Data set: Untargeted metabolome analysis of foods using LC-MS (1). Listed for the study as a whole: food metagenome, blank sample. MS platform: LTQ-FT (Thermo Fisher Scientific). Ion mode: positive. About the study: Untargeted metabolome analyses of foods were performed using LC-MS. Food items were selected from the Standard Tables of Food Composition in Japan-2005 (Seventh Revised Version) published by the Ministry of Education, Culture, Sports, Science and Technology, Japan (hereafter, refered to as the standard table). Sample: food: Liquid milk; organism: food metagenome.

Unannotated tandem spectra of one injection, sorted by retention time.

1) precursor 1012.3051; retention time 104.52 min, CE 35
372.327|0.664 416.249|0.376 424.366|0.379 429.363|0.944 444.922|1.000 702.717|0.464 707.246|0.478 717.643|0.858
735.802|0.371 799.730|0.862 812.391|0.626 948.843|0.619 978.096|0.749 981.531|0.615

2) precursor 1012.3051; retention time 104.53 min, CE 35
281.036|0.218 320.076|0.218 370.782|0.343 445.063|0.422 501.804|0.603 509.221|0.318 566.413|1.000 592.486|0.803
621.515|0.318 775.784|0.334 783.877|0.277 936.033|0.234 962.952|0.141

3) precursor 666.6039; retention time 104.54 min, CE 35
270.908|0.323 283.177|0.249 421.056|0.218 449.460|0.334 473.265|0.755 484.356|0.332 571.509|0.230 581.599|0.540
599.261|0.409 603.079|0.481 617.561|0.681 621.740|0.234 635.506|1.000 648.373|0.600

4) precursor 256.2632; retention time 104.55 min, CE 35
83.102|0.081 87.971|0.655 96.951|0.171 101.980|1.000 116.059|0.416 130.079|0.273 134.958|0.070 144.161|0.178
157.962|0.110 172.089|0.346 186.173|0.159 200.215|0.371 228.148|0.090 239.145|0.079

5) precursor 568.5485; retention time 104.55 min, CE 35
287.222|0.084 330.400|0.163 359.048|0.040 393.469|0.043 403.275|0.031 537.297|0.091 550.734|1.000 551.680|0.335
552.696|0.033

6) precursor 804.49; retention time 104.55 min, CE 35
269.187|0.087 567.081|0.188 611.289|0.132 655.529|0.173 681.406|0.079 683.133|0.405 743.451|0.293 755.806|0.143
768.211|0.189 771.014|0.086 773.542|0.099 776.936|0.090 786.702|0.506 787.439|1.000

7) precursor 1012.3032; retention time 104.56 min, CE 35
281.107|0.240 370.940|0.184 411.206|0.320 428.936|0.827 502.521|0.194 534.146|0.172 615.612|0.172 699.391|0.506
734.871|0.186 835.394|0.164 860.875|0.520 921.681|0.189 952.172|1.000 975.327|0.174

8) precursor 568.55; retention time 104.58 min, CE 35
295.244|0.037 314.387|0.045 519.160|0.039 537.316|0.099 550.667|1.000 551.478|0.467

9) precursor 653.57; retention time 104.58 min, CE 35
201.020|0.204 323.211|0.400 373.380|0.427 383.466|1.000 431.770|0.642 566.739|0.249 590.299|0.536 593.721|0.305
604.432|0.684 608.352|0.346 618.000|0.549 622.010|0.336 635.115|0.843 635.869|0.342

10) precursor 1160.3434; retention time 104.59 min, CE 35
355.921|0.205 432.280|0.379 543.711|0.631 574.532|0.334 741.697|0.427 861.479|0.389 1008.898|0.212 1019.795|0.247
1094.738|0.826 1103.798|0.213 1130.693|1.000 1143.652|0.134

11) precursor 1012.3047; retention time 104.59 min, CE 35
280.964|0.261 312.742|0.328 444.887|0.317 469.656|0.231 503.091|0.431 521.037|0.322 675.290|0.201 686.691|0.497
867.734|0.175 937.765|0.554 944.657|0.209 950.430|0.192 957.059|1.000 962.738|0.315

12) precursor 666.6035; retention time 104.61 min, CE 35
358.066|0.407 430.919|0.361 462.172|0.360 487.341|0.450 504.297|0.524 561.647|0.461 571.731|0.207 576.662|0.348
599.236|1.000 609.325|0.265 610.350|0.260 617.478|0.964 620.127|0.198 648.667|0.169

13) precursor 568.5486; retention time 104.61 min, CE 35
330.345|0.070 537.408|0.049 550.358|0.146 551.038|1.000

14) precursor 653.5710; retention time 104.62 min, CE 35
227.160|0.156 257.202|0.245 313.172|0.276 351.710|0.203 369.396|0.234 406.994|0.165 407.967|0.226 493.447|0.233
497.401|0.160 551.036|0.329 583.215|0.250 622.475|0.291 635.654|1.000 636.732|0.229

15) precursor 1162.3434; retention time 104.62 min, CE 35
341.244|0.381 355.049|0.398 371.247|1.000 639.156|0.484 761.174|0.263 821.420|0.364 825.087|0.082 840.197|0.383
1044.767|0.584 1060.456|0.402 1095.170|0.565 1101.650|0.083

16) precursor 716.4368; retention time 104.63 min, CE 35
269.294|0.061 341.244|0.057 373.152|0.124 416.911|0.080 419.281|0.054 428.995|0.111 567.046|0.079 595.287|0.175
649.421|0.080 667.058|0.064 680.002|0.055 684.976|0.061 697.911|0.144 699.214|1.000

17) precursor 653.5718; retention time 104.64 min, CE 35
201.208|0.150 302.968|0.211 383.296|1.000 389.266|0.243 401.214|0.178 465.194|0.167 471.508|0.179 533.501|0.170
586.390|0.160 597.610|0.146 607.043|0.359 621.626|0.218 622.291|0.200 636.045|0.300

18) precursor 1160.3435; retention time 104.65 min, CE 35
327.269|0.327 341.918|0.261 355.064|0.807 616.939|0.289 741.530|0.234 832.661|0.456 1043.750|0.419 1100.916|0.899
1126.122|0.327 1143.566|1.000

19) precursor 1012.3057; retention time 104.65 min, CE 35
352.976|0.488 370.901|0.778 371.946|1.000 428.896|0.383 445.239|0.810 445.918|0.368 627.559|0.524 638.022|0.228
744.780|0.792 812.709|0.159 850.665|0.256 963.786|0.490 995.017|0.865

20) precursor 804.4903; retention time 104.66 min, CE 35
353.270|0.058 373.299|0.161 548.937|0.056 551.395|0.056 655.335|0.074 683.346|0.275 699.246|0.068 701.678|0.066
706.756|0.081 743.381|0.115 768.689|0.050 772.519|0.049 786.251|0.274 787.402|1.000

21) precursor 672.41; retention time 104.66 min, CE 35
338.982|0.162 447.007|0.059 489.175|0.042 551.111|0.039 597.038|0.204 614.590|0.070 626.668|0.063 653.343|0.097
655.239|1.000

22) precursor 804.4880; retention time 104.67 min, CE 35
333.288|0.059 373.144|0.076 417.261|0.047 419.315|0.044 478.179|0.058 490.792|0.119 529.033|0.106 618.102|0.059
637.197|0.043 655.363|0.113 683.551|0.075 736.796|0.049 786.358|0.136 787.393|1.000

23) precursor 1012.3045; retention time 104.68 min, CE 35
342.835|0.529 356.224|0.311 388.885|0.476 429.079|0.413 614.896|0.296 630.124|0.455 636.461|0.411 755.727|0.435
814.839|0.622 833.500|0.558 904.162|0.753 954.768|0.269 964.358|0.418 995.284|1.000

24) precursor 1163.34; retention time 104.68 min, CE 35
343.032|0.206 355.006|0.201 820.399|0.289 1037.963|0.147 1125.859|0.367 1128.170|1.000 1145.498|0.538

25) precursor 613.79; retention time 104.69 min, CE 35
265.170|0.119 313.287|0.069 345.670|0.162 356.419|0.109 373.376|0.253 388.433|0.068 423.395|0.097 479.160|0.083
493.546|0.079 513.833|0.072 538.393|0.147 564.540|0.195 565.581|0.151 596.295|1.000

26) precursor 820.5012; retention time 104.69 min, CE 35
374.072|0.113 417.104|0.170 476.838|0.142 573.638|0.150 595.345|0.146 620.062|0.144 625.794|0.135 655.062|0.242
690.269|0.296 697.740|0.162 699.299|0.498 746.307|0.200 802.419|0.293 803.372|1.000

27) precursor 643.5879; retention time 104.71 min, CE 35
222.872|0.215 356.118|0.498 370.979|0.440 372.247|0.996 404.409|0.219 406.182|0.225 445.136|0.254 446.053|0.387
508.319|0.375 521.975|0.156 594.709|0.326 612.222|1.000 625.456|0.708 626.117|0.435

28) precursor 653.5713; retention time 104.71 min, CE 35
200.815|0.368 214.977|0.439 285.251|0.349 369.333|0.701 383.196|1.000 389.354|0.398 398.471|0.430 449.700|0.415
465.144|0.625 524.355|0.577 569.610|0.447 576.675|0.438 589.019|0.594 602.048|0.411

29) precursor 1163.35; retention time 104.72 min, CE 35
371.987|0.278 548.768|0.565 642.521|1.000 754.587|0.915 789.561|0.792 841.916|0.455 879.624|0.301 958.385|0.375
967.359|0.416 1092.365|0.978 1131.258|0.829 1145.726|0.965

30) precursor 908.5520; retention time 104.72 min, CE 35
311.314|0.053 329.260|0.200 355.331|0.049 356.167|0.079 373.409|0.092 375.154|0.061 430.838|0.083 477.260|0.075
636.304|0.050 682.962|0.065 787.479|0.426 823.456|0.050 862.626|0.056 891.408|1.000

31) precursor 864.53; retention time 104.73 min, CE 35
267.221|0.237 314.767|0.323 355.212|0.851 447.140|0.162 479.083|0.269 489.702|0.146 575.709|0.375 608.958|0.114
682.632|0.139 699.776|0.162 743.230|0.129 814.886|0.169 832.578|0.251 847.513|1.000

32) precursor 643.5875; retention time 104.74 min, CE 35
224.117|0.862 327.140|0.300 330.250|0.319 341.922|0.436 354.392|0.382 356.301|0.649 371.842|0.598 429.205|0.332
481.194|0.410 508.184|0.350 607.776|1.000 612.179|0.710 625.052|0.872 625.883|0.691

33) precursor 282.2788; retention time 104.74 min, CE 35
97.047|0.033 135.066|0.033 149.122|0.075 156.121|0.037 163.126|0.067 177.011|0.050 180.995|0.032 184.175|0.037
191.143|0.034 212.104|0.031 226.276|0.042 247.240|0.800 251.180|0.051 265.237|1.000

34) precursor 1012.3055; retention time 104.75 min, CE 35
371.808|0.443 430.068|0.795 431.352|0.123 496.085|0.328 504.228|1.000 750.753|0.372 767.546|0.760 777.124|0.455
791.581|0.301 884.124|0.241 902.686|0.490 951.705|0.574 964.764|0.208

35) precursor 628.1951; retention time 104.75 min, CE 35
375.409|0.112 426.696|0.057 477.496|0.137 478.400|0.097 504.299|0.103 507.259|0.062 537.350|0.056 543.363|0.120
549.501|0.109 561.581|0.082 595.295|0.065 596.227|0.274 610.587|0.135 611.213|1.000

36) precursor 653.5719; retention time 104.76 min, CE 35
186.844|0.338 218.967|0.225 247.107|0.174 301.066|0.169 319.691|0.193 365.155|0.241 369.291|0.198 371.101|0.298
383.365|0.429 401.431|0.410 605.450|0.468 619.123|0.253 623.206|0.210 637.078|1.000

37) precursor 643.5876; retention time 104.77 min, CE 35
266.940|0.512 281.258|0.590 296.993|0.458 355.066|0.591 356.060|0.893 371.014|0.483 372.001|0.873 398.039|0.483
445.282|0.433 445.891|0.339 508.387|1.000 612.277|0.822 625.280|0.410 626.170|0.416

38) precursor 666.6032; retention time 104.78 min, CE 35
355.271|0.905 431.495|0.240 493.233|0.091 503.457|0.290 551.671|1.000 568.848|0.208 569.479|0.378 589.628|0.314
604.811|0.581 607.635|0.216 622.543|0.230 626.748|0.220 632.051|0.098 636.016|0.217

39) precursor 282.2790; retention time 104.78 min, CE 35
97.029|0.037 111.013|0.031 121.129|0.035 135.105|0.039 138.882|0.031 149.088|0.040 151.102|0.050 163.035|0.059
177.052|0.055 184.127|0.053 191.036|0.033 212.192|0.034 247.201|0.772 265.209|1.000

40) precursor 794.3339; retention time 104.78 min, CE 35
242.813|0.838 279.023|0.694 437.980|0.384 474.415|0.434 571.397|0.809 582.759|0.306 617.763|0.504 647.822|0.533
692.377|0.758 717.360|1.000 727.344|0.497 747.476|0.820 763.673|0.322 776.316|0.367

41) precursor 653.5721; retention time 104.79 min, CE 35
201.033|0.465 215.145|0.292 232.988|0.397 289.079|0.529 383.403|1.000 384.314|0.537 401.327|0.568 402.465|0.369
406.790|0.333 605.135|0.550 621.798|0.260 623.391|0.698 636.464|0.498 640.059|0.396

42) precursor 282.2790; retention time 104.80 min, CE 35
94.990|0.035 109.143|0.039 135.101|0.043 149.100|0.037 163.102|0.061 177.153|0.059 184.237|0.049 191.128|0.045
212.202|0.034 247.213|0.829 265.192|1.000

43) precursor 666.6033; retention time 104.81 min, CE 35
311.361|0.050 321.304|0.051 355.322|0.234 373.189|0.124 383.461|0.082 465.235|0.063 490.460|0.058 551.548|1.000
568.889|0.239 569.598|0.290 618.131|0.053 625.755|0.066 648.994|0.119 649.833|0.175

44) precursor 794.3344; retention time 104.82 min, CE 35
281.044|0.320 371.952|0.295 407.457|0.336 479.910|0.214 483.540|0.289 516.281|0.473 544.382|0.417 647.707|0.248
726.550|0.532 727.898|0.289 744.787|0.410 749.323|1.000 750.582|0.661 776.323|0.390

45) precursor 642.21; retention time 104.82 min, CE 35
207.044|0.214 222.903|0.160 267.096|0.161 280.994|0.167 354.729|0.323 355.376|0.501 371.132|1.000 429.135|0.161
444.961|0.611 507.396|0.490 592.711|0.298 610.522|0.296 611.337|0.832 624.861|0.257

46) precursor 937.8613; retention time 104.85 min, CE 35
333.141|0.112 417.464|1.000 431.230|0.945 595.180|0.150 625.723|0.150 669.406|0.142 685.735|0.278 763.247|0.177
832.282|0.107 847.476|0.116 865.657|0.103 881.275|0.141 888.425|0.181 919.642|0.121

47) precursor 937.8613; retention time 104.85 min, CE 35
281.090|0.486 379.397|0.229 417.040|0.734 418.133|1.000 431.137|0.463 435.322|0.503 483.118|0.203 683.488|0.237
685.089|0.422 878.466|0.210 879.651|0.312 894.734|0.202 902.400|0.498 920.234|0.538

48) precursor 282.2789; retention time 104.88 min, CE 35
149.190|0.062 164.098|0.035 198.171|0.035 248.224|0.757 266.293|1.000

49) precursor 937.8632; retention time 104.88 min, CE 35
305.152|0.250 417.101|1.000 448.947|0.272 493.509|0.236 513.950|0.114 625.459|0.165 640.677|0.149 699.715|0.193
740.113|0.084 758.132|0.063 834.616|0.140 897.215|0.165 901.438|0.143 903.580|0.285

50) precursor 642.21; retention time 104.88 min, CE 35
187.181|0.156 207.121|0.141 267.088|0.319 281.194|0.123 297.007|0.157 355.146|0.728 363.306|0.124 370.946|1.000
433.265|0.239 445.004|0.697 507.370|0.178 611.415|0.548 623.475|0.133 625.425|0.151

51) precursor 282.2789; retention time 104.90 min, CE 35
136.099|0.034 150.151|0.036 164.209|0.034 248.222|0.757 266.229|1.000

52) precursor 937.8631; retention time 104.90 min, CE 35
319.114|0.313 417.197|0.492 427.284|0.221 431.011|1.000 434.977|0.239 449.194|0.198 624.561|0.206 625.405|0.188
630.642|0.228 788.491|0.188 811.331|0.372 835.513|0.172 870.593|0.201 913.976|0.194

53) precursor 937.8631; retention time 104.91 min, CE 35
281.046|0.308 417.246|0.751 418.230|0.665 429.244|0.160 432.362|0.310 435.169|0.389 449.370|0.292 572.263|0.196
643.127|0.353 842.185|0.541 855.744|1.000 902.808|0.214

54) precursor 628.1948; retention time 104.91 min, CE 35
289.131|0.078 372.283|0.064 375.162|0.244 393.017|0.085 418.452|0.081 428.951|0.088 489.995|0.080 507.207|0.214
545.166|0.127 567.871|0.081 568.647|0.085 596.374|0.287 609.691|0.101 611.313|1.000

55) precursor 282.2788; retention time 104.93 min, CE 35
150.156|0.031 151.845|0.036 164.092|0.057 178.045|0.047 248.257|0.666 265.262|0.069 266.299|1.000

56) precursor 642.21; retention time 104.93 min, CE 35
223.095|0.121 267.132|0.147 341.168|0.071 355.196|0.445 371.002|1.000 429.029|0.174 445.033|0.391 507.226|0.117
519.812|0.051 557.573|0.060 592.753|0.078 611.251|0.372 624.397|0.225 625.482|0.056

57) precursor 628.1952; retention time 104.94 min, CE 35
251.017|0.115 292.360|0.049 311.193|0.063 345.164|0.066 371.323|0.057 375.342|0.104 416.220|0.055 417.266|0.086
506.938|0.092 516.264|0.074 568.220|0.049 578.287|0.086 596.089|0.103 611.096|1.000

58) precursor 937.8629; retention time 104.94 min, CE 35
417.057|1.000 418.289|0.235 431.067|0.201 448.839|0.114 454.015|0.087 465.247|0.091 497.455|0.079 565.645|0.090
685.604|0.218 686.706|0.082 833.438|0.201 861.518|0.126 893.922|0.102 920.615|0.148

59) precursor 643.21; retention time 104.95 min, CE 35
287.016|0.186 296.815|0.200 355.262|0.275 356.106|0.445 371.135|0.451 371.998|1.000 446.043|0.509 507.336|0.413
593.551|0.647 606.850|0.175 611.388|0.922 624.549|0.399 625.323|0.660 626.514|0.208

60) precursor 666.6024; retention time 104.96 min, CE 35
206.202|0.313 273.097|0.404 309.303|1.000 435.195|0.242 534.958|0.289 561.536|0.303 563.459|0.418 565.275|0.285
592.313|0.387 596.033|0.303 617.248|0.689 635.544|0.421 648.239|0.383 649.040|0.910

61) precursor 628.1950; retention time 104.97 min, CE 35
223.136|0.053 330.022|0.074 369.287|0.062 371.939|0.062 393.174|0.070 417.499|0.116 419.925|0.073 446.179|0.060
491.523|0.064 593.691|0.052 598.145|0.061 611.130|1.000 611.781|0.123 612.401|0.227

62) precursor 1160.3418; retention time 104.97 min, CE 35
353.868|0.502 356.031|0.306 445.084|0.310 619.521|0.528 757.212|1.000 977.964|0.356 1059.115|0.967 1142.707|0.792

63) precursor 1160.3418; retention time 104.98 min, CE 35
354.984|0.273 371.239|0.358 514.839|0.461 566.489|0.263 637.224|0.220 643.781|0.228 648.789|0.321 789.260|0.306
815.410|0.256 878.722|1.000 925.330|0.264 1013.545|0.330 1032.874|0.466 1110.297|0.271

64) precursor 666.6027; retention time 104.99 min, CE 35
249.006|0.134 307.126|0.094 382.843|0.231 404.304|0.126 504.833|0.293 559.162|0.093 561.157|0.105 599.412|0.092
607.384|0.249 617.257|1.000 621.296|0.144 635.358|0.135 648.639|0.671 649.619|0.122

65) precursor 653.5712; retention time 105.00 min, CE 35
218.970|0.158 371.330|0.707 372.444|0.335 373.088|0.134 383.274|0.851 388.930|0.192 401.452|0.204 407.114|0.135
451.189|0.231 471.235|0.152 599.666|0.266 617.493|0.499 634.819|0.202 635.599|1.000

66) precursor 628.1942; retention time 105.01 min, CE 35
308.990|0.057 372.290|0.079 407.164|0.046 417.266|0.068 439.222|0.063 505.710|0.043 507.252|0.137 516.295|0.058
579.279|0.141 585.444|0.046 598.178|0.042 610.626|0.222 611.296|1.000 612.350|0.339

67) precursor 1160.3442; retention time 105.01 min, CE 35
416.107|0.349 430.069|0.388 898.454|1.000 954.159|0.224 962.752|0.343 969.651|0.217 973.812|0.547 1095.459|0.224
1125.607|0.644 1129.151|0.511

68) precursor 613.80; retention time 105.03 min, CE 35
501.934|0.437 595.578|1.000

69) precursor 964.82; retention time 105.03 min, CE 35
333.051|1.000 710.952|0.422 797.727|0.292

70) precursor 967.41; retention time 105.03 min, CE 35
711.845|0.228 895.530|1.000

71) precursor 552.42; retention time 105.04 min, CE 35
511.732|1.000 529.379|0.293 534.108|0.196

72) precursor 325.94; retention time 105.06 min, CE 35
265.018|0.114 268.287|0.315 269.233|0.545 279.832|0.152 285.006|1.000 290.102|0.037 309.092|0.120

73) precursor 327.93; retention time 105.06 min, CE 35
181.165|0.045 286.001|0.186 286.844|1.000 307.248|0.064 309.313|0.089 318.852|0.040

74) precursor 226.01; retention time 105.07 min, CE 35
184.955|1.000 213.283|0.088 214.659|0.095

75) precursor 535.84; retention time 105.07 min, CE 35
424.128|0.335 495.183|0.934 498.818|0.147 507.113|1.000 514.774|0.358 517.294|0.374

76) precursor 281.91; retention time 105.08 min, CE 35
240.957|1.000 265.252|0.104

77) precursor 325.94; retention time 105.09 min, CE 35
253.880|0.062 255.130|0.034 269.251|0.538 270.084|0.034 284.806|1.000 289.984|0.097 296.195|0.031 299.040|0.056
302.966|0.090 304.778|0.257

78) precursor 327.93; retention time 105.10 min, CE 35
170.163|0.038 286.777|1.000 298.836|0.073 304.716|0.060 307.015|0.194 310.138|0.052 315.967|0.053 318.215|0.056

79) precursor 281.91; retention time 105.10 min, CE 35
163.081|0.045 240.904|1.000 245.272|0.030 247.250|0.300 260.997|0.108 263.250|0.056 265.181|0.250 268.318|0.039

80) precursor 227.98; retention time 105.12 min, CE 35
186.880|1.000 207.302|0.039

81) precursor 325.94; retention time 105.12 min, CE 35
249.120|0.037 268.163|0.314 269.279|1.000 270.220|0.071 284.803|0.417 302.776|0.163 305.062|0.670 305.912|0.083
310.279|0.031 312.713|0.042 313.819|0.149 316.940|0.039

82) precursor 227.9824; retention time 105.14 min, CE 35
186.913|1.000 207.396|0.049

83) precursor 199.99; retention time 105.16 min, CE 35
158.868|1.000

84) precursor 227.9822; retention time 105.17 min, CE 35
186.922|1.000 207.331|0.070

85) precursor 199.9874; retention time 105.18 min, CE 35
158.854|1.000

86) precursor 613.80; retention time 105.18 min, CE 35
454.342|0.061 523.595|0.133 524.847|0.130 542.377|0.132 567.706|0.060 572.653|1.000 573.766|0.157 583.197|0.180
586.302|0.073 590.414|0.194 593.189|0.134 595.610|0.127 600.282|0.135 601.224|0.068

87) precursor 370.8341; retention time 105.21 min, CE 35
329.819|1.000 347.752|0.210 350.013|0.053

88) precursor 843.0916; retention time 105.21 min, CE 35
712.484|0.308 713.491|0.293 753.916|0.909 760.599|0.108 768.656|0.205 769.597|0.297 771.570|0.442 797.743|0.602
800.475|0.346 801.667|0.093 813.444|0.184 815.431|0.327 825.007|0.168 827.641|1.000

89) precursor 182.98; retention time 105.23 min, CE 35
141.902|1.000

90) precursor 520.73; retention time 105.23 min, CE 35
431.095|0.133 434.823|0.084 454.313|0.131 476.759|0.339 479.793|1.000 483.670|0.144 491.515|0.097 492.697|0.170
497.442|0.097 500.109|0.389 506.270|0.156 507.369|0.432 509.472|0.096 513.559|0.179

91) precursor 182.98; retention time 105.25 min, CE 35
138.911|0.030 141.919|1.000
